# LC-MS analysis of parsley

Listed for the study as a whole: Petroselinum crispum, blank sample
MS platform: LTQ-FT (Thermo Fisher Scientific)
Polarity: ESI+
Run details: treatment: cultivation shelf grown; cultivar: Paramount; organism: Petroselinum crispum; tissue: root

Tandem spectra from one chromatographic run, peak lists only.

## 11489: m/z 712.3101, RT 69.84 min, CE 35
238.1045 <0.09>
256.0812 <0.10>
274.0229 <0.28>
403.3699 <0.72>
421.1838 <0.21>
628.3430 <0.32>
658.4272 <0.09>
675.8232 <0.04>
676.4396 <0.10>
694.2484 <1.00>

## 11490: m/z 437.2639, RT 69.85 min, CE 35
283.0825 <0.03>
401.2813 <0.05>
419.2422 <1.00>

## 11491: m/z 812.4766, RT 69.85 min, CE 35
265.0708 <0.17>
302.2711 <0.09>
308.1693 <0.20>
405.2911 <0.10>
439.4120 <0.14>
450.5056 <0.14>
482.1765 <0.15>
502.3509 <0.09>
513.2404 <0.11>
525.5847 <0.15>
532.7888 <0.14>
567.5346 <0.16>
569.9594 <0.11>
625.5234 <0.11>
650.2257 <0.23>
657.8815 <0.10>
665.5737 <0.13>
670.6419 <0.15>
682.4722 <0.33>
683.5237 <0.32>
684.3557 <0.28>
691.8174 <0.09>
728.7949 <0.27>
734.4390 <0.18>
749.8024 <0.16>
775.8360 <0.11>
785.4370 <0.18>
794.5619 <1.00>

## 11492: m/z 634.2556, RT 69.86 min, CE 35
191.0960 <0.08>
209.0003 <0.13>
210.1192 <0.04>
223.1039 <0.05>
235.1004 <0.05>
238.0808 <0.09>
249.1767 <0.05>
263.2182 <0.05>
277.2005 <0.04>
295.0655 <0.13>
303.2546 <0.04>
313.2045 <0.32>
325.2802 <0.05>
326.2618 <0.04>
327.1825 <0.04>
328.2306 <0.03>
359.2734 <0.91>
385.1648 <0.23>
402.1984 <0.24>
413.3037 <0.05>
486.2318 <0.04>
488.3114 <0.18>
504.7936 <0.08>
505.3954 <1.00>
559.4890 <0.18>
616.3462 <0.06>

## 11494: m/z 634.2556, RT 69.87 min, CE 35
191.1273 <0.08>
209.0894 <0.11>
223.1209 <0.04>
235.1056 <0.05>
238.1413 <0.10>
263.1933 <0.03>
277.1403 <0.04>
295.1561 <0.10>
303.2501 <0.05>
313.1983 <0.30>
325.3376 <0.03>
326.3757 <0.06>
353.2109 <0.03>
359.1972 <0.87>
385.3585 <0.19>
402.2139 <0.27>
413.2816 <0.05>
486.2910 <0.04>
487.3204 <0.04>
488.4163 <0.16>
505.3708 <1.00>
559.3412 <0.17>
616.6323 <0.04>
617.3506 <0.03>

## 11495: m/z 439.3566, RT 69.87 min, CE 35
135.0178 <0.05>
189.1841 <0.03>
191.2396 <1.00>
201.1754 <0.12>
203.1895 <0.30>
205.1750 <0.09>
217.2443 <0.11>
231.2244 <0.04>
245.2321 <0.04>
247.1501 <0.07>
249.1837 <0.17>
261.2240 <0.05>
393.4555 <0.25>
421.3662 <0.28>
422.4883 <0.03>

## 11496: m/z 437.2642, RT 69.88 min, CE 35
401.2903 <0.05>
419.2505 <1.00>

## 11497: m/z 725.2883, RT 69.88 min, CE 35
475.3299 <0.09>
578.2932 <1.00>
596.4124 <0.06>

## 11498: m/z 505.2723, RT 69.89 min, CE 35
169.0982 <0.08>
177.1072 <0.10>
191.1718 <0.08>
206.9311 <0.04>
209.0246 <0.12>
249.2146 <0.04>
313.2340 <0.10>
325.3444 <0.04>
359.1829 <1.00>
385.2684 <0.04>
413.3163 <0.05>
487.3881 <0.07>
488.2553 <0.18>

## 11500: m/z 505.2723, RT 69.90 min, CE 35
169.0168 <0.06>
177.1112 <0.07>
191.1783 <0.06>
203.0164 <0.03>
209.1480 <0.15>
223.0305 <0.03>
295.2308 <0.03>
313.1611 <0.12>
325.2183 <0.04>
326.3675 <0.05>
327.2369 <0.04>
353.2694 <0.03>
358.7088 <0.18>
359.3400 <1.00>
413.3181 <0.06>
487.2873 <0.08>
488.2242 <0.14>

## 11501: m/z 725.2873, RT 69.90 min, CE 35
475.3898 <0.10>
578.3256 <1.00>
596.4263 <0.07>
707.4783 <0.03>

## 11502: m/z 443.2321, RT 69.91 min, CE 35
415.3474 <1.00>
416.3565 <0.21>

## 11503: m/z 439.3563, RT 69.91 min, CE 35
189.1775 <0.05>
191.2142 <1.00>
201.0867 <0.09>
203.2232 <0.29>
205.1875 <0.05>
217.2481 <0.12>
231.2273 <0.07>
245.2850 <0.04>
247.1366 <0.07>
249.1550 <0.15>
392.8514 <0.03>
393.4763 <0.19>
421.2326 <0.26>

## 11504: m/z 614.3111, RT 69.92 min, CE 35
250.2564 <0.08>
315.2001 <0.07>
377.0374 <0.10>
397.3187 <0.07>
401.2314 <0.10>
418.2599 <0.08>
420.4199 <0.16>
425.2806 <0.08>
430.3112 <0.07>
453.4960 <0.07>
467.3343 <0.17>
475.1276 <0.09>
539.3642 <0.11>
540.8123 <0.12>
549.4233 <0.18>
550.3629 <0.09>
553.3480 <0.08>
562.5368 <0.07>
570.1869 <0.14>
577.4831 <0.55>
578.6688 <0.13>
581.3401 <0.39>
582.5649 <0.12>
585.3434 <0.07>
595.3243 <1.00>
596.2933 <0.44>
597.2849 <0.13>
605.0046 <0.14>

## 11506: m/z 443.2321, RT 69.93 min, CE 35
415.2799 <1.00>
416.3091 <0.19>

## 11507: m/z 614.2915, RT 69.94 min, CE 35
350.9803 <0.10>
381.2874 <0.14>
394.1721 <0.14>
397.0349 <0.11>
400.2632 <0.12>
402.2781 <0.08>
418.9734 <0.12>
424.8443 <0.10>
441.3165 <0.09>
443.3597 <0.09>
445.3124 <0.09>
453.3283 <0.13>
466.3293 <0.11>
467.2632 <0.14>
473.4481 <0.08>
501.8345 <0.08>
521.3002 <0.08>
537.8962 <0.10>
539.4262 <0.15>
547.7511 <0.11>
549.3494 <0.14>
550.3472 <0.13>
577.5173 <0.55>
578.3967 <0.11>
581.3811 <0.85>
582.4471 <0.14>
595.4304 <1.00>
596.4341 <0.43>

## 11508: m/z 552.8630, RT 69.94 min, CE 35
403.3433 <0.14>
404.4593 <0.26>
405.2902 <1.00>
406.2886 <0.05>
423.1754 <0.12>
477.3641 <0.10>
534.3060 <0.04>

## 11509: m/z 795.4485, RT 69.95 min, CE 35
308.1734 <0.44>
403.3401 <0.50>
425.3493 <0.21>
430.0803 <0.27>
458.2521 <0.18>
470.3904 <0.25>
485.3565 <0.29>
504.1937 <0.31>
538.4028 <0.75>
554.5439 <0.43>
571.4514 <0.24>
587.7136 <0.33>
614.4493 <0.31>
631.0997 <0.27>
642.3748 <1.00>
648.3246 <0.22>
661.8964 <0.20>
697.6197 <0.33>
698.9368 <0.24>
702.1357 <0.50>
718.7542 <0.20>
749.1474 <0.39>
751.6469 <0.52>
760.6976 <0.26>
776.2689 <0.71>
777.4598 <0.79>
778.3173 <0.47>
779.0196 <0.25>

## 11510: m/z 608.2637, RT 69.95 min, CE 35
461.3500 <0.36>
590.2704 <1.00>

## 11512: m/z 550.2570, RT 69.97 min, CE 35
403.2670 <0.18>
404.3383 <0.33>
405.3057 <1.00>
422.3334 <0.04>
423.2822 <0.08>
477.3815 <0.09>

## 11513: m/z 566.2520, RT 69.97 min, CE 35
177.0714 <0.09>
179.0317 <0.12>
214.9361 <0.08>
233.1086 <0.07>
271.0873 <0.25>
272.0347 <0.18>
273.2102 <0.19>
274.2402 <0.09>
275.1928 <0.08>
288.1327 <0.08>
306.1204 <0.48>
316.3174 <0.06>
324.1212 <0.36>
401.3319 <0.26>
404.2120 <0.26>
419.2638 <0.58>
433.1623 <0.13>
436.8973 <0.19>
473.3018 <0.18>
490.3121 <0.06>
491.3285 <0.12>
492.2556 <0.09>
501.0754 <0.07>
520.5154 <0.06>
547.8841 <0.50>
548.4872 <1.00>
556.5329 <0.19>
557.2925 <0.06>

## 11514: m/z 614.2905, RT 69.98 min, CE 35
265.1740 <0.07>
339.3815 <0.07>
381.2555 <0.07>
395.8546 <0.08>
400.3088 <0.13>
418.2899 <0.09>
421.3231 <0.08>
425.4079 <0.09>
427.2043 <0.08>
434.4996 <0.16>
464.8842 <0.23>
467.3782 <0.12>
510.7116 <0.08>
521.2358 <0.10>
525.3787 <0.11>
526.4559 <0.07>
555.7167 <0.09>
564.4230 <0.32>
577.7717 <0.13>
578.6884 <0.12>
581.2239 <0.73>
582.5065 <0.32>
587.6235 <0.07>
593.6448 <0.15>
595.3612 <1.00>
596.3703 <0.98>
597.2093 <0.08>
603.8032 <0.07>

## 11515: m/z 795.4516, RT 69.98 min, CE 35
307.1638 <0.13>
341.2579 <0.14>
403.3935 <0.14>
411.3876 <0.28>
425.3302 <0.47>
477.4993 <0.14>
504.2651 <1.00>
518.4943 <0.13>
533.2516 <0.21>
538.3064 <0.15>
549.7034 <0.12>
578.0297 <0.20>
579.2933 <0.24>
597.0354 <0.13>
599.8276 <0.33>
603.3626 <0.16>
633.5732 <0.21>
638.6804 <0.15>
642.3676 <0.35>
661.0782 <0.18>
667.6664 <0.26>
723.4681 <0.58>
745.9213 <0.20>
750.5356 <0.23>
751.6193 <0.28>
758.9876 <0.26>
777.0344 <0.88>
777.7183 <0.73>

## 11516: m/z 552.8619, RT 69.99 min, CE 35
403.2754 <0.16>
404.4919 <0.31>
405.3493 <1.00>
406.3369 <0.05>
422.3372 <0.03>
423.1879 <0.10>
477.2629 <0.10>

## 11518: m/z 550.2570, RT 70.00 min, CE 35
403.3107 <0.34>
404.3077 <1.00>
405.2985 <0.74>
421.0335 <0.03>
422.1505 <0.11>
423.2383 <0.06>
476.3041 <0.09>
477.2786 <0.07>

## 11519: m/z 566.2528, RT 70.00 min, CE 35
178.9760 <0.09>
232.9672 <0.05>
241.1999 <0.05>
271.1526 <0.12>
272.2952 <0.19>
274.1654 <0.07>
275.2168 <0.06>
306.1428 <0.18>
308.3420 <0.04>
316.3026 <0.13>
324.0920 <0.17>
401.3692 <0.22>
404.3783 <0.18>
419.3453 <0.43>
433.0026 <0.08>
434.2791 <0.12>
437.2966 <0.12>
473.4402 <0.11>
483.7914 <0.06>
490.0685 <0.09>
491.2324 <0.07>
492.6643 <0.04>
501.0906 <0.10>
502.1500 <0.05>
520.2427 <0.06>
548.3065 <1.00>
556.4484 <0.06>
557.0915 <0.09>

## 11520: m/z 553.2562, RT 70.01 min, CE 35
403.3262 <0.14>
404.3428 <0.35>
405.3021 <1.00>
406.2809 <0.96>
422.3958 <0.05>
423.1699 <0.13>
424.2723 <0.08>
477.3748 <0.08>
478.3715 <0.11>
535.2892 <0.04>

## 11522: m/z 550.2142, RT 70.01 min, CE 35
403.2949 <1.00>
421.0880 <0.08>
475.3601 <0.08>

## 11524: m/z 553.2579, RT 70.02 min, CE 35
403.2834 <0.15>
404.3885 <0.42>
405.3074 <1.00>
406.2769 <0.89>
422.2450 <0.03>
423.2493 <0.13>
424.2184 <0.07>
477.2269 <0.10>
478.2707 <0.09>

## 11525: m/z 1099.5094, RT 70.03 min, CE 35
497.5247 <0.67>
597.0028 <0.59>
773.3540 <0.58>
877.8912 <0.46>
899.5463 <0.38>
903.7488 <0.58>
922.7837 <0.27>
1023.8394 <0.35>
1036.3121 <0.64>
1045.7678 <0.31>
1055.7041 <0.46>
1080.1985 <0.46>
1081.8014 <1.00>

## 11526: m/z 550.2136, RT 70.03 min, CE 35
403.2832 <1.00>
421.2871 <0.07>
475.2928 <0.07>

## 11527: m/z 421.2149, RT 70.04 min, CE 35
403.2730 <1.00>

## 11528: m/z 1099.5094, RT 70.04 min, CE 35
326.2820 <0.12>
550.0356 <0.30>
609.7214 <0.29>
684.7747 <0.15>
755.6638 <0.14>
775.3882 <0.81>
796.7058 <0.07>
858.4415 <0.37>
939.7993 <0.48>
953.5677 <0.96>
971.1373 <1.00>
972.3510 <0.34>
1025.6879 <0.24>
1064.3214 <0.14>
1082.8912 <0.30>

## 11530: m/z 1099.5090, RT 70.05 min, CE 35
412.4244 <0.21>
533.4112 <0.43>
706.4496 <0.17>
732.6492 <1.00>
788.6199 <0.66>
841.1896 <0.78>
934.7062 <0.25>
968.6864 <0.42>
970.5044 <0.36>
1024.4307 <0.23>
1054.7111 <0.27>
1071.2427 <0.11>

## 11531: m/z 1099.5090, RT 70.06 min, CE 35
403.2662 <0.26>
548.1609 <0.11>
550.5345 <0.36>
615.6589 <0.44>
626.3466 <0.24>
762.7210 <0.26>
792.3738 <0.17>
846.4642 <0.27>
877.3376 <0.39>
939.5341 <0.71>
944.4272 <0.35>
947.9122 <0.15>
953.4280 <0.28>
970.6592 <0.49>
1010.5542 <1.00>
1025.3773 <0.32>

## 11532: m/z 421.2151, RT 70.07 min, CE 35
403.2875 <1.00>

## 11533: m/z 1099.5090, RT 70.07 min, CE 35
527.4615 <0.11>
549.8168 <0.13>
679.6536 <0.27>
697.8944 <0.24>
702.7527 <0.21>
728.4244 <0.15>
751.5810 <0.14>
775.5054 <0.32>
797.7958 <0.29>
946.5503 <0.27>
972.6176 <1.00>
1022.9011 <0.30>
1057.9069 <0.21>
1082.2927 <0.36>

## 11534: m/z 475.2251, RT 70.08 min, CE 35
169.9496 <0.06>
187.0143 <0.08>
215.0112 <0.03>
233.0092 <1.00>
275.1208 <0.04>
318.2071 <0.08>
457.2846 <0.08>

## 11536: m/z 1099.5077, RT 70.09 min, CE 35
351.4284 <0.55>
482.4420 <0.24>
550.2418 <1.00>
551.0527 <0.30>
677.5514 <0.31>
827.7079 <0.29>
859.3538 <0.57>
882.0603 <0.29>
884.5844 <0.59>
952.4850 <0.61>
964.6244 <0.43>
971.6786 <0.39>
972.7371 <0.35>
1013.7441 <0.14>
1017.7830 <0.16>
1070.4460 <0.62>
1083.8142 <0.55>

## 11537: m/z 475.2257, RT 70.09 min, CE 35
170.0170 <0.05>
187.0873 <0.08>
233.0629 <1.00>
275.1819 <0.03>
318.2192 <0.12>
457.3798 <0.07>

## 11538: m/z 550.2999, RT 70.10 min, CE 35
403.2749 <1.00>
421.1852 <0.09>
475.3033 <0.08>

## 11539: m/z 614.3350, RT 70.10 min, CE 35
307.2573 <0.03>
323.9460 <0.08>
365.2772 <0.07>
400.2739 <0.04>
406.6944 <0.03>
418.3656 <0.18>
421.2927 <0.04>
436.6684 <0.06>
441.3998 <0.04>
467.3210 <0.17>
485.3850 <0.11>
503.7921 <0.05>
520.7435 <0.03>
533.5336 <0.04>
539.2944 <0.15>
550.4911 <0.14>
553.3598 <0.07>
556.5782 <0.07>
563.3584 <0.07>
564.4023 <0.10>
577.4045 <0.08>
579.4564 <0.04>
581.2595 <1.00>
582.3974 <0.34>
595.6114 <0.12>
596.3377 <0.39>
597.9945 <0.04>
604.9647 <0.04>

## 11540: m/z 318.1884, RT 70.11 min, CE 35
116.8952 <0.08>
130.0571 <0.10>
131.9796 <0.10>
133.1612 <0.12>
146.1440 <0.09>
148.0078 <0.09>
163.1216 <0.08>
164.9844 <0.08>
172.2018 <0.09>
175.0642 <0.28>
180.0969 <1.00>
189.0347 <0.17>
203.0746 <0.11>
205.1911 <0.08>
215.0927 <0.23>
217.1761 <0.12>
219.1908 <0.17>
219.9303 <0.15>
229.2034 <0.08>
230.2296 <0.73>
232.0734 <0.19>
248.1793 <0.12>
258.2275 <0.91>
272.2336 <0.94>
284.3286 <0.43>
290.1344 <0.31>
300.0781 <0.34>
301.2050 <0.26>

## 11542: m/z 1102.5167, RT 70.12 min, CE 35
381.4584 <0.22>
385.2164 <0.28>
403.3249 <0.38>
410.2508 <0.09>
476.2252 <0.15>
481.2260 <0.31>
550.4988 <0.72>
551.2713 <0.32>
552.2893 <0.57>
553.6731 <0.14>
759.5801 <0.12>
798.8073 <0.26>
808.2067 <0.18>
809.4528 <0.12>
844.9495 <0.32>
851.3833 <0.45>
915.8290 <0.10>
929.5538 <0.17>
939.8511 <0.28>
948.4542 <0.23>
954.8230 <0.25>
972.6636 <1.00>
1031.5503 <0.30>
1039.4899 <0.29>
1057.7155 <0.24>
1074.6637 <0.35>
1081.6150 <0.35>
1084.6541 <0.55>

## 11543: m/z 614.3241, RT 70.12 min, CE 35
307.2719 <0.09>
418.2279 <0.45>
420.4644 <0.10>
426.7924 <0.06>
436.3820 <0.12>
443.4767 <0.05>
452.3932 <0.10>
467.3661 <0.24>
468.8122 <0.05>
484.7691 <0.08>
485.4749 <0.08>
493.4684 <0.05>
520.4532 <0.06>
537.7219 <0.07>
549.8543 <0.06>
553.5620 <0.10>
563.1016 <0.07>
563.7352 <0.06>
564.5036 <0.10>
569.3636 <0.06>
577.2657 <0.06>
578.2222 <0.07>
580.5104 <0.07>
581.4327 <0.77>
582.3965 <0.38>
586.8679 <0.05>
596.2960 <1.00>
597.5812 <0.05>

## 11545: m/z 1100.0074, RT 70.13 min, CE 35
550.1400 <0.69>
577.4780 <0.17>
601.5408 <1.00>
648.2450 <0.35>
970.9403 <0.50>
1024.4666 <0.40>
1039.6185 <0.61>

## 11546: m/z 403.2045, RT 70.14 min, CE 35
145.0755 <0.03>
154.9990 <0.06>
162.0536 <0.07>
168.8931 <0.10>
170.1027 <0.03>
214.9996 <1.00>
242.2072 <0.68>
265.0199 <0.37>
288.3344 <0.06>
300.2762 <0.80>
328.1610 <0.04>
357.3039 <0.11>
369.3282 <0.04>

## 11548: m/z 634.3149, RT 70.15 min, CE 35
209.0575 <0.10>
235.1138 <0.04>
238.1438 <0.09>
249.1229 <0.03>
263.1902 <0.04>
277.2227 <0.03>
295.1070 <0.12>
303.1422 <0.04>
313.1262 <0.25>
326.3083 <0.07>
327.2391 <0.05>
359.2693 <0.77>
383.3265 <0.05>
384.6705 <0.05>
385.3094 <0.15>
401.6503 <0.07>
402.3630 <0.18>
413.3878 <0.04>
486.3773 <0.07>
487.3195 <0.05>
488.3619 <0.11>
505.2682 <1.00>
559.4697 <0.12>
616.3749 <0.07>

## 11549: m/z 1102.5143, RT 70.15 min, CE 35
550.3082 <0.13>
813.6217 <0.48>
859.8491 <0.50>
860.8405 <0.63>
929.7091 <0.27>
972.7787 <0.43>
973.4922 <0.33>
1021.4299 <0.08>
1041.2567 <0.55>
1057.1127 <1.00>
1083.7831 <0.30>

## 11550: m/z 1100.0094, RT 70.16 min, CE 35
421.3437 <0.68>
550.1167 <1.00>
637.7394 <0.39>

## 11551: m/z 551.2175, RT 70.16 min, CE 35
403.2604 <1.00>
404.3251 <0.34>
421.1451 <0.11>
422.1716 <0.03>
475.2986 <0.08>
476.2604 <0.03>
